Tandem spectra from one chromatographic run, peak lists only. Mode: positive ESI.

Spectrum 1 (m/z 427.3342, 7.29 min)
109.1053: 2 | 121.1045: 3 | 123.0837: 2 | 123.1201: 2 | 133.1037: 3 | 135.1189: 3 | 149.1357: 2 | 151.0783: 100 | 152.0817: 9 | 153.1318: 2 | 165.0936: 7 | 177.0941: 6 | 191.1092: 19 | 192.1132: 3 | 203.1080: 3 | 205.1252: 12 | 206.1279: 2 | 339.2235: 5 | 357.2349: 4

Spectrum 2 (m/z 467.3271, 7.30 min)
121.1068: 2 | 151.0772: 2 | 194.1312: 12 | 261.1444: 3 | 261.1820: 3 | 295.1699: 3 | 315.2265: 3 | 317.2461: 100 | 318.2507: 20 | 381.2451: 2 | 464.3134: 2 | 465.2994: 22

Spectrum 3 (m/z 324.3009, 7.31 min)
62.0654: 17 | 67.0589: 32 | 69.0753: 11 | 79.0585: 22 | 81.0740: 85 | 82.0777: 6 | 83.0895: 18 | 91.0582: 28 | 93.0738: 33 | 95.0892: 100 | 96.0926: 8 | 97.0679: 6 | 97.1049: 8 | 98.0639: 10 | 105.0481: 6 | 105.0733: 20 | 107.0894: 25 | 109.1047: 58 | 119.0886: 21 | 121.1043: 20 | 123.1199: 17 | 133.1043: 29 | 135.1209: 18 | 137.1358: 12 | 147.1198: 17 | 149.1358: 10 | 151.1516: 7 | 161.1353: 14 | 163.1507: 7 | 175.1513: 9 | 186.2242: 5 | 245.2277: 8 | 263.2403: 11 | 306.2814: 87 | 307.2682: 33 | 308.2695: 5

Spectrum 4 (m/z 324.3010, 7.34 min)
62.0649: 19 | 67.0591: 31 | 69.0752: 12 | 79.0584: 16 | 81.0745: 96 | 82.0768: 7 | 83.0897: 10 | 91.0586: 21 | 93.0735: 41 | 95.0890: 100 | 96.0933: 8 | 97.0681: 14 | 97.1048: 8 | 98.0634: 10 | 105.0734: 20 | 107.0892: 24 | 109.1046: 55 | 110.1078: 6 | 119.0887: 23 | 121.1047: 16 | 123.1203: 21 | 133.1054: 22 | 135.1194: 13 | 137.1355: 11 | 147.1200: 21 | 151.1479: 8 | 161.1350: 16 | 175.1509: 8 | 177.1687: 6 | 186.2252: 42 | 187.2282: 6 | 245.2269: 7 | 263.2397: 13 | 306.2816: 78 | 307.2674: 27 | 308.2686: 8

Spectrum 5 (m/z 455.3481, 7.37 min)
95.0891: 15 | 107.0886: 7 | 115.0396: 100 | 121.1055: 9 | 135.1200: 17 | 145.1052: 9 | 147.1198: 13 | 149.0166: 7 | 151.0808: 9 | 161.1346: 8 | 165.0922: 29 | 166.1031: 6 | 173.1354: 7 | 175.1516: 8 | 203.1441: 6 | 205.1249: 6 | 363.2889: 18 | 439.3555: 10 | 453.2604: 12

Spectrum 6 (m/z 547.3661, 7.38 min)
59.0555: 15 | 87.0474: 42 | 99.0824: 26 | 103.0424: 28 | 108.0907: 45 | 115.0789: 34 | 117.0939: 69 | 118.0913: 18 | 123.1192: 17 | 131.0720: 26 | 133.1067: 17 | 137.1112: 34 | 157.1059: 22 | 157.1261: 39 | 175.1342: 60 | 184.0761: 72 | 233.1791: 22 | 236.0760: 100 | 317.1595: 23 | 371.2426: 27 | 375.2009: 49 | 433.2419: 50 | 487.2733: 24 | 491.2862: 25 | 511.3338: 29 | 512.3251: 28 | 518.3489: 25 | 518.8426: 37 | 519.3522: 20 | 523.3299: 30 | 545.3666: 33

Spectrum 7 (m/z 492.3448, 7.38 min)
109.1050: 58 | 117.0930: 33 | 123.1196: 27 | 131.0737: 100 | 147.1208: 34 | 155.0139: 40 | 161.1361: 32 | 165.0964: 63 | 205.1237: 32 | 285.1873: 28 | 327.1858: 32 | 331.1970: 26 | 345.1853: 31 | 385.2166: 32 | 411.2526: 43 | 449.3044: 47 | 489.3157: 29

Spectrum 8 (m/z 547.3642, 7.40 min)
86.0997: 13 | 87.0479: 16 | 99.0833: 14 | 103.0411: 18 | 104.1093: 31 | 117.0946: 54 | 157.1260: 20 | 161.0845: 18 | 175.1333: 20 | 184.0771: 100 | 233.1783: 15 | 236.0751: 48 | 317.1622: 10 | 375.2024: 23 | 389.2512: 11 | 433.2495: 23 | 491.2862: 21 | 518.3503: 16 | 518.8371: 13 | 519.3351: 16 | 545.3249: 19

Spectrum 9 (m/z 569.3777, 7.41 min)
117.0942: 89 | 135.1204: 74 | 175.1373: 66 | 419.2228: 59 | 540.3554: 70 | 540.8556: 100 | 567.3188: 72

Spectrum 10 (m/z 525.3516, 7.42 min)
79.0692: 5 | 87.0471: 11 | 99.0840: 9 | 104.1119: 12 | 108.0911: 5 | 117.0935: 12 | 131.0728: 8 | 184.0767: 100 | 313.2012: 5 | 341.3015: 11 | 389.2204: 6 | 479.2784: 7 | 496.3291: 18 | 496.8354: 5 | 505.3411: 6 | 506.3589: 9

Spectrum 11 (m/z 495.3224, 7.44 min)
95.0862: 29 | 149.1351: 29 | 492.2797: 38 | 493.2979: 100

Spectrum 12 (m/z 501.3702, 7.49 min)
87.0476: 35 | 99.0819: 17 | 133.1068: 22 | 166.0911: 21 | 208.1008: 21 | 467.3082: 17 | 498.3330: 17 | 498.3676: 30 | 499.2879: 26 | 499.3387: 84 | 499.3771: 100

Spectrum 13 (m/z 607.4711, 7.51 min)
103.0793: 4 | 109.1049: 3 | 117.0941: 5 | 131.0728: 13 | 132.0759: 2 | 161.1388: 2 | 165.0943: 100 | 166.0972: 11 | 167.1093: 2 | 175.1344: 2 | 177.1283: 4 | 189.1178: 2 | 205.1217: 3 | 263.1601: 3 | 288.0638: 3 | 293.2131: 3 | 306.0774: 6 | 307.0833: 2 | 337.2363: 43 | 338.2378: 7 | 429.3769: 2 | 569.3547: 6 | 569.8637: 3 | 605.3723: 25 | 605.8730: 11

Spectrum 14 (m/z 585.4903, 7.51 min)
81.0736: 7 | 95.0896: 9 | 97.1058: 7 | 103.0790: 9 | 109.1052: 18 | 117.0939: 14 | 121.1043: 14 | 123.1195: 11 | 131.0737: 36 | 133.1047: 8 | 135.1206: 13 | 147.1202: 7 | 149.1347: 7 | 161.1362: 8 | 163.1519: 7 | 165.0947: 15 | 175.1347: 8 | 177.1301: 18 | 179.1446: 11 | 207.1034: 7 | 223.1719: 7 | 233.1803: 7 | 235.2060: 6 | 243.2112: 17 | 253.2194: 13 | 261.2231: 31 | 262.2261: 6 | 263.1701: 6 | 279.2341: 96 | 280.2380: 21 | 297.2444: 21 | 547.3470: 31 | 547.8531: 12 | 567.4633: 9 | 583.3575: 100 | 583.8589: 62

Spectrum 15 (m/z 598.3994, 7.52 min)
59.0564: 12 | 87.0474: 26 | 99.0833: 21 | 117.0936: 67 | 123.0470: 16 | 126.0243: 19 | 131.0746: 72 | 132.0776: 12 | 133.0952: 13 | 137.1157: 12 | 161.1375: 12 | 163.1030: 18 | 165.0944: 20 | 175.1364: 56 | 189.1148: 12 | 227.1462: 16 | 230.1221: 12 | 233.1780: 14 | 279.2278: 18 | 291.2194: 14 | 337.2542: 39 | 403.3607: 31 | 462.2668: 77 | 463.2729: 24 | 464.2751: 12 | 562.3713: 100 | 562.8614: 62 | 563.3679: 22 | 569.3838: 16

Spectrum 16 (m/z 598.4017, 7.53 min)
87.0483: 23 | 99.0827: 15 | 103.0800: 11 | 115.0794: 28 | 117.0942: 65 | 123.0466: 10 | 126.0253: 12 | 131.0739: 79 | 137.1080: 11 | 147.0484: 11 | 175.1349: 70 | 199.1532: 11 | 208.0662: 13 | 227.1485: 10 | 233.1740: 17 | 303.1414: 15 | 313.1968: 11 | 337.2527: 26 | 361.1805: 15 | 371.2402: 10 | 403.3604: 30 | 404.3623: 10 | 462.2665: 50 | 463.2677: 22 | 487.3314: 10 | 562.3706: 100 | 562.8734: 57 | 563.3676: 24 | 569.3738: 29 | 569.8780: 21 | 593.3605: 12 | 595.2983: 12

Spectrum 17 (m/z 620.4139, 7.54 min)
87.0474: 19 | 99.0838: 12 | 103.0421: 12 | 108.0884: 15 | 115.0806: 10 | 117.0945: 69 | 131.0727: 23 | 137.1095: 7 | 157.1259: 27 | 175.1349: 40 | 176.1406: 7 | 233.1751: 19 | 313.1941: 11 | 331.2073: 9 | 347.1658: 13 | 351.9596: 8 | 353.9568: 10 | 393.9727: 9 | 405.2126: 11 | 413.9757: 16 | 415.9735: 12 | 455.9832: 14 | 475.9890: 15 | 477.9870: 38 | 502.2621: 8 | 521.2957: 10 | 540.0070: 100 | 541.0084: 16 | 558.0101: 34 | 584.3890: 27 | 584.8820: 13 | 591.3891: 18 | 591.9008: 10 | 617.4016: 10

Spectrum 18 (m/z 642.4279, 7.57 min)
95.0910: 31 | 103.0440: 46 | 108.0910: 30 | 117.0944: 93 | 131.0744: 26 | 137.1069: 30 | 165.0967: 44 | 175.1357: 100 | 186.1263: 35 | 215.1726: 28 | 233.1734: 24 | 313.1982: 36 | 314.2000: 38 | 333.2406: 51 | 371.2437: 26 | 391.1951: 59 | 469.3692: 81 | 565.3124: 25 | 606.3979: 25 | 613.4100: 35 | 613.9078: 39 | 614.4069: 24 | 623.3606: 28 | 640.4155: 30

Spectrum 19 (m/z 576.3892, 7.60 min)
79.0698: 30 | 87.0496: 51 | 99.0847: 55 | 103.0428: 70 | 108.0895: 42 | 115.0789: 40 | 117.0945: 86 | 119.0756: 24 | 137.1096: 22 | 156.0526: 17 | 157.1238: 45 | 175.1362: 80 | 205.1091: 18 | 217.1983: 17 | 226.0890: 23 | 233.1782: 49 | 253.2164: 24 | 255.1517: 19 | 276.0663: 100 | 277.0713: 17 | 313.2002: 26 | 317.1562: 32 | 375.1982: 40 | 389.2529: 29 | 433.2372: 33 | 491.2788: 23 | 540.3589: 30 | 540.8597: 17 | 547.3680: 65 | 547.8739: 61 | 549.3254: 39 | 574.3730: 21

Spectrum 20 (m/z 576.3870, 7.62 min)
87.0474: 21 | 99.0844: 40 | 103.0427: 29 | 108.0915: 16 | 117.0948: 100 | 139.1152: 13 | 141.0673: 14 | 149.1379: 17 | 157.1222: 38 | 159.0248: 16 | 161.0828: 25 | 175.1355: 50 | 214.0857: 18 | 217.1958: 13 | 233.1731: 23 | 235.2066: 21 | 253.2175: 24 | 255.1577: 14 | 276.0644: 61 | 299.1503: 13 | 317.1577: 30 | 371.2379: 16 | 375.1964: 21 | 429.2818: 15 | 433.2494: 26 | 491.2957: 20 | 492.2798: 14 | 547.3707: 51 | 547.8649: 29 | 549.3231: 33 | 550.3223: 12 | 573.3477: 13 | 574.4084: 15

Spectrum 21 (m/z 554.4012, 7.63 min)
79.0701: 36 | 87.0485: 61 | 103.0437: 22 | 108.0900: 45 | 115.0796: 49 | 117.0939: 100 | 137.1078: 24 | 145.0898: 33 | 157.1250: 33 | 175.1356: 59 | 197.0841: 19 | 233.1759: 32 | 313.2702: 35 | 389.2154: 20 | 447.2480: 17 | 518.3450: 19 | 525.3538: 38 | 525.8552: 27 | 526.3499: 19 | 551.3484: 19

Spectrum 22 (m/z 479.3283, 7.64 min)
81.0741: 10 | 109.1047: 15 | 121.1046: 11 | 147.1183: 11 | 165.0932: 57 | 177.0946: 10 | 187.0386: 25 | 205.1251: 16 | 306.2787: 10 | 327.2007: 9 | 395.2560: 100 | 396.2611: 26 | 461.3024: 14

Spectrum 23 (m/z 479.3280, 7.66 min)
133.1039: 5 | 149.0976: 6 | 165.0943: 33 | 166.0990: 5 | 175.1098: 6 | 187.0400: 8 | 191.1084: 6 | 200.0807: 4 | 203.1078: 7 | 287.2048: 10 | 327.1942: 51 | 328.1949: 8 | 395.2097: 5 | 395.2570: 100 | 396.2594: 29 | 461.3051: 18 | 462.3126: 8

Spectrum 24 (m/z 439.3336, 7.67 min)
81.0746: 5 | 93.0735: 9 | 95.0892: 9 | 105.0732: 11 | 107.0898: 16 | 109.1043: 13 | 119.0882: 10 | 121.1053: 15 | 123.0477: 11 | 123.1209: 11 | 133.1050: 13 | 134.1087: 4 | 135.0844: 4 | 135.1197: 16 | 145.1056: 9 | 147.1196: 28 | 149.1013: 4 | 151.0786: 4 | 159.1196: 5 | 161.1360: 17 | 165.0933: 100 | 166.0966: 9 | 173.1367: 6 | 175.1163: 4 | 175.1506: 7 | 177.0931: 18 | 179.1085: 5 | 187.1495: 5 | 189.1660: 6 | 191.1093: 12 | 201.1673: 5 | 203.1080: 5 | 203.1814: 19 | 205.1240: 24 | 217.1206: 4 | 231.1398: 10

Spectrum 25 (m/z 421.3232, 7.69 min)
81.0737: 6 | 91.0600: 6 | 105.0737: 5 | 107.0878: 9 | 109.1034: 5 | 119.0897: 7 | 121.1049: 10 | 123.1220: 6 | 133.1040: 10 | 135.1222: 9 | 137.0617: 6 | 137.1000: 6 | 145.1032: 12 | 146.1069: 7 | 147.1202: 10 | 157.1076: 5 | 159.1214: 10 | 161.1346: 10 | 165.0937: 100 | 166.0971: 10 | 175.1506: 9 | 177.0939: 6 | 179.1097: 6 | 187.1511: 8 | 189.1649: 6 | 201.1637: 9 | 203.1066: 6 | 203.1735: 5 | 205.1232: 18

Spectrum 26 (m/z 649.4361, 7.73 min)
87.0482: 16 | 99.0845: 21 | 103.0421: 17 | 103.0805: 15 | 108.0888: 19 | 117.0938: 100 | 131.0728: 27 | 137.1077: 11 | 157.1257: 27 | 175.1355: 57 | 233.1774: 16 | 335.2565: 55 | 336.2595: 16 | 389.2522: 16 | 405.2182: 14 | 521.2933: 11 | 613.9103: 34 | 614.4068: 13 | 620.4124: 23 | 620.9106: 14 | 646.4197: 11 | 647.4583: 18

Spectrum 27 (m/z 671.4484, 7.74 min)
81.0724: 9 | 87.0479: 19 | 89.0641: 14 | 99.0855: 15 | 108.0886: 15 | 115.0794: 11 | 116.0828: 10 | 117.0947: 100 | 118.0969: 14 | 131.0739: 21 | 133.0900: 11 | 137.1115: 18 | 157.1040: 18 | 157.1261: 19 | 175.1016: 10 | 175.1369: 70 | 177.1151: 11 | 233.1774: 27 | 235.1223: 11 | 291.2196: 12 | 313.2010: 20 | 333.1548: 10 | 348.2893: 34 | 389.2491: 17 | 449.2392: 16 | 565.3109: 10 | 623.3614: 11 | 635.4160: 16 | 642.4244: 13 | 642.9282: 16 | 668.5067: 11

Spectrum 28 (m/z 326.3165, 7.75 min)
62.0653: 10 | 67.0591: 5 | 69.0745: 15 | 79.0579: 12 | 81.0729: 20 | 83.0904: 28 | 91.0565: 4 | 93.0744: 24 | 95.0892: 32 | 97.0665: 6 | 97.1046: 24 | 98.0656: 6 | 107.0886: 14 | 109.1042: 16 | 111.0828: 4 | 111.1217: 12 | 121.1041: 33 | 123.1187: 5 | 135.1206: 37 | 149.1364: 8 | 151.1513: 4 | 163.1480: 5 | 165.1647: 5 | 247.2317: 4 | 265.2562: 10 | 306.2814: 3 | 308.2970: 100 | 309.2821: 69 | 310.2866: 6

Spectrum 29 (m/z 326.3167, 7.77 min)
62.0657: 19 | 67.0598: 9 | 69.0748: 13 | 79.0580: 13 | 81.0737: 25 | 82.0774: 3 | 83.0904: 39 | 85.0689: 3 | 91.0589: 4 | 93.0738: 18 | 95.0890: 40 | 96.0926: 4 | 97.1052: 19 | 98.0656: 4 | 107.0893: 33 | 109.1037: 22 | 110.1046: 4 | 111.0839: 9 | 111.1201: 5 | 113.0965: 3 | 119.0882: 3 | 121.1046: 36 | 122.1099: 6 | 123.1197: 7 | 130.0895: 3 | 135.1197: 27 | 149.1352: 16 | 150.1397: 3 | 163.1511: 7 | 167.1476: 3 | 247.2439: 8 | 265.2575: 6 | 308.2972: 100 | 309.2342: 3 | 309.2815: 53 | 310.2836: 10

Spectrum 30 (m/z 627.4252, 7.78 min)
79.0689: 28 | 87.0489: 31 | 99.0846: 38 | 103.0424: 31 | 108.0894: 64 | 115.0766: 29 | 117.0948: 95 | 137.1105: 22 | 147.0698: 16 | 157.1259: 60 | 158.1299: 13 | 163.0999: 27 | 175.1356: 100 | 233.1754: 35 | 255.1586: 23 | 303.1516: 18 | 313.2003: 22 | 317.1810: 13 | 331.2112: 15 | 335.1912: 17 | 361.1813: 20 | 371.2427: 13 | 389.2448: 16 | 419.2260: 33 | 420.2312: 13 | 477.2617: 15 | 535.3098: 13 | 545.3761: 15 | 593.3560: 28 | 598.4000: 38 | 598.9065: 18 | 599.4020: 14

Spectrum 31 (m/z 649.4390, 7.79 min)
59.0548: 19 | 87.0490: 80 | 99.0844: 68 | 103.0433: 48 | 108.0898: 68 | 115.0778: 34 | 117.0941: 100 | 147.0710: 22 | 157.1250: 33 | 173.0802: 19 | 175.1343: 55 | 186.1251: 22 | 233.1772: 45 | 255.1616: 22 | 313.2050: 43 | 347.1703: 39 | 371.2385: 28 | 377.2157: 20 | 389.2546: 41 | 405.2141: 50 | 447.2919: 31 | 463.2571: 36 | 471.3824: 68 | 472.3850: 31 | 493.3007: 19 | 521.2940: 33 | 579.3359: 33 | 591.3926: 27 | 620.4086: 62 | 620.9133: 48 | 637.3705: 19 | 646.4219: 38 | 646.4748: 38 | 647.3324: 23 | 647.4153: 58

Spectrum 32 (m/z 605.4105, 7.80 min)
87.0474: 25 | 99.0834: 13 | 103.0442: 12 | 108.0889: 27 | 115.0778: 15 | 117.0939: 40 | 118.0977: 5 | 119.0758: 4 | 137.1108: 5 | 147.0730: 4 | 151.0829: 4 | 157.1051: 5 | 157.1257: 23 | 165.0937: 100 | 166.0980: 12 | 166.1295: 6 | 175.1358: 26 | 233.1774: 11 | 371.2393: 5 | 375.1977: 9 | 389.2530: 7 | 431.3900: 14 | 433.2410: 9 | 434.2519: 4 | 491.2798: 5 | 549.3214: 6 | 569.3810: 5 | 576.3841: 16 | 576.8875: 15 | 577.3815: 8 | 602.0515: 5 | 602.4007: 11 | 603.0378: 4 | 603.3976: 6

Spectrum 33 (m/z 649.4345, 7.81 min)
87.0466: 32 | 99.0844: 14 | 103.0439: 31 | 108.0902: 23 | 117.0943: 60 | 131.0712: 17 | 133.0900: 20 | 137.1106: 15 | 147.0869: 15 | 175.1340: 23 | 233.1782: 32 | 313.1978: 15 | 331.2076: 19 | 347.1660: 14 | 447.2982: 18 | 471.3791: 100 | 472.3819: 40 | 521.2928: 14 | 579.3368: 26 | 591.3876: 29 | 620.4067: 23 | 620.9174: 21 | 637.3821: 16 | 646.4255: 15 | 646.4710: 30 | 647.3390: 16 | 647.4061: 61 | 647.4541: 26

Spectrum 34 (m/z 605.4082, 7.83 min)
79.0700: 5 | 87.0481: 9 | 99.0835: 11 | 103.0428: 16 | 108.0884: 11 | 115.0795: 5 | 117.0950: 23 | 137.1100: 10 | 147.0672: 6 | 157.1250: 21 | 165.0936: 100 | 166.0977: 12 | 175.1349: 30 | 233.1790: 5 | 313.1956: 5 | 317.1619: 7 | 375.1986: 13 | 389.2512: 9 | 431.3924: 9 | 433.2341: 12 | 491.2811: 12 | 547.3573: 10 | 547.6943: 5 | 549.3245: 11 | 576.3854: 24 | 576.8909: 12 | 602.4048: 6 | 603.3777: 5 | 603.4245: 5

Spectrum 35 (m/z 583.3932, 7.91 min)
108.0885: 15 | 117.0583: 12 | 117.0945: 28 | 131.0723: 17 | 157.1088: 12 | 331.1745: 32 | 331.2119: 18 | 339.2878: 20 | 389.2192: 21 | 447.2596: 30 | 505.2949: 20 | 545.3625: 15 | 554.3727: 100 | 554.8798: 51 | 555.3783: 14 | 563.3402: 15

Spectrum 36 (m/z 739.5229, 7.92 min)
86.1006: 27 | 87.0462: 2 | 99.0840: 3 | 108.0895: 7 | 115.0799: 3 | 116.0741: 24 | 117.0947: 14 | 120.0842: 20 | 133.0891: 3 | 157.1225: 4 | 175.1358: 5 | 177.1177: 4 | 233.1688: 16 | 234.1723: 3 | 261.1605: 7 | 263.1412: 41 | 264.1451: 9 | 346.2753: 7 | 364.2858: 7 | 459.3597: 41 | 460.3647: 16 | 477.3682: 7 | 478.3781: 3 | 624.4436: 3 | 625.4350: 3 | 736.4893: 2 | 737.4884: 100 | 737.8779: 3 | 737.9909: 89

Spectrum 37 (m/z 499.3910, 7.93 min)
496.3188: 34 | 497.3258: 100 | 497.3603: 87

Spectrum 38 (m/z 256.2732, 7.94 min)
88.0796: 100 | 102.0953: 51 | 116.1115: 31 | 130.1263: 16

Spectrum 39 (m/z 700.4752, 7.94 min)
87.0477: 34 | 88.0520: 11 | 99.0845: 18 | 103.0435: 22 | 108.0905: 30 | 115.0792: 43 | 117.0944: 71 | 131.0739: 16 | 133.0887: 11 | 137.1121: 16 | 157.1091: 16 | 157.1250: 41 | 158.0783: 11 | 175.1363: 100 | 177.1175: 15 | 186.1284: 15 | 206.1443: 11 | 233.1771: 55 | 255.1646: 10 | 273.1649: 12 | 291.2229: 13 | 297.1533: 10 | 331.2097: 14 | 333.1484: 11 | 389.2529: 17 | 391.1959: 16 | 449.2464: 11 | 507.2755: 11 | 565.3186: 22 | 623.3656: 12 | 671.4518: 22 | 671.9508: 15 | 681.4031: 34

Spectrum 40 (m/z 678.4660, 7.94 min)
87.0481: 52 | 99.0847: 24 | 103.0454: 14 | 108.0906: 100 | 115.0799: 48 | 117.0952: 95 | 131.0727: 13 | 133.0882: 18 | 137.1100: 36 | 157.1258: 37 | 159.1439: 13 | 175.1363: 84 | 176.1373: 16 | 186.1290: 12 | 207.1269: 18 | 233.1786: 38 | 253.1366: 17 | 309.2332: 11 | 313.1952: 12 | 331.2054: 16 | 347.1693: 14 | 405.2111: 17 | 463.2556: 13 | 521.2951: 12 | 579.3378: 17 | 637.3683: 13 | 642.4330: 22 | 649.4354: 21 | 649.9323: 20 | 675.4179: 15

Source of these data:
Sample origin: Mus musculus
MS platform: impact
Run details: method: LC-MS C18 positive ESI, maXis Impact; extract: 50% methanol; treatment: Trypanosoma cruzi infection (CL+Luc); time: day 7 post-infection; health: Chagas disease (infected); material: feces; infection phase: post; latitude and longitude as deposited: 32.84 N, 117.26 W
